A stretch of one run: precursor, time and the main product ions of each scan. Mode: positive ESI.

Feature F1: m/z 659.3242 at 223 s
171.1087 [4]
217.1284 [23]
245.1078 [100]
246.1111 [13]
268.1591 [10]
392.1718 [7]
489.2226 [18]
490.2259 [5]

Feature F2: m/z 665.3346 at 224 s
136.0722 [78]
240.0923 [48]
242.1443 [44]
243.1286 [63]
249.1539 [100]
258.1022 [29]
260.1543 [34]
277.1476 [65]
371.1838 [23]
406.1883 [29]

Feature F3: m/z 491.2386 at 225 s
120.0778 [42]
199.1031 [66]
217.1280 [32]
227.0969 [79]
229.1126 [43]
245.1210 [26]
247.1222 [16]
344.1740 [100]
345.1756 [20]
491.2393 [27]

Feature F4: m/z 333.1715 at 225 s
84.0429 [11]
86.0941 [11]
119.0465 [4]
136.0721 [100]
137.0748 [9]
249.1536 [23]
250.1576 [4]
277.1481 [9]

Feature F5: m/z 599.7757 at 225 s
136.0725 [20]
142.0830 [15]
182.0772 [23]
187.1029 [100]
188.1059 [14]
239.0962 [14]
359.6891 [13]
470.2259 [13]
492.7304 [71]
493.2310 [39]

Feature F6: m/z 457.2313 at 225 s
86.0945 [7]
116.0674 [9]
141.0988 [8]
155.1142 [14]
183.1085 [14]
200.1344 [100]
201.1376 [9]
228.1295 [27]
229.1484 [12]
341.2106 [6]

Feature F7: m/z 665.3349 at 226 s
136.0722 [74]
240.0916 [38]
242.1438 [38]
243.1286 [56]
249.1538 [100]
258.1019 [23]
260.1544 [29]
277.1473 [52]
371.1834 [17]
406.1886 [20]

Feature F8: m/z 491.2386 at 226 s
120.0780 [52]
199.1025 [70]
217.1276 [32]
227.0970 [83]
229.1124 [60]
245.1209 [29]
247.1227 [21]
344.1727 [100]
345.1765 [21]
491.2383 [31]

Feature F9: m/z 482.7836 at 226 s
105.0636 [35]
116.0674 [96]
129.0986 [30]
181.0564 [17]
216.0922 [60]
226.1494 [100]
227.1517 [16]
325.2159 [37]
353.2133 [23]
438.2984 [35]

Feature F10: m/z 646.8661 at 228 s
130.0469 [4]
147.0728 [23]
173.1241 [11]
201.1188 [8]
226.1497 [14]
227.0973 [6]
244.1230 [100]
245.1256 [14]
438.2968 [4]
634.4131 [9]

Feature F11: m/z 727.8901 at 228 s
147.0725 [15]
226.1488 [5]
227.0971 [4]
244.1233 [100]
245.1256 [14]
634.4128 [5]

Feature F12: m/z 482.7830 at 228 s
70.0639 [28]
105.0634 [41]
116.0676 [100]
129.0995 [38]
181.0555 [26]
216.0922 [65]
226.1494 [95]
244.1244 [34]
325.2141 [33]
438.2950 [32]

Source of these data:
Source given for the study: food metagenome
Instrument: maXis
Preparation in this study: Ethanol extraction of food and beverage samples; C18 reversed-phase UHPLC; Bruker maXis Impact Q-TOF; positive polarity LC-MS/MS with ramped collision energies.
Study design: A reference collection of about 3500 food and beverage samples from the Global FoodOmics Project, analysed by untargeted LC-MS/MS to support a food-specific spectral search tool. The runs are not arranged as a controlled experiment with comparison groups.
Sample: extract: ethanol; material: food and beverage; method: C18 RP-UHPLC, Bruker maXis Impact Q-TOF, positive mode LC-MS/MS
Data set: Global Foodomics dataset 3500
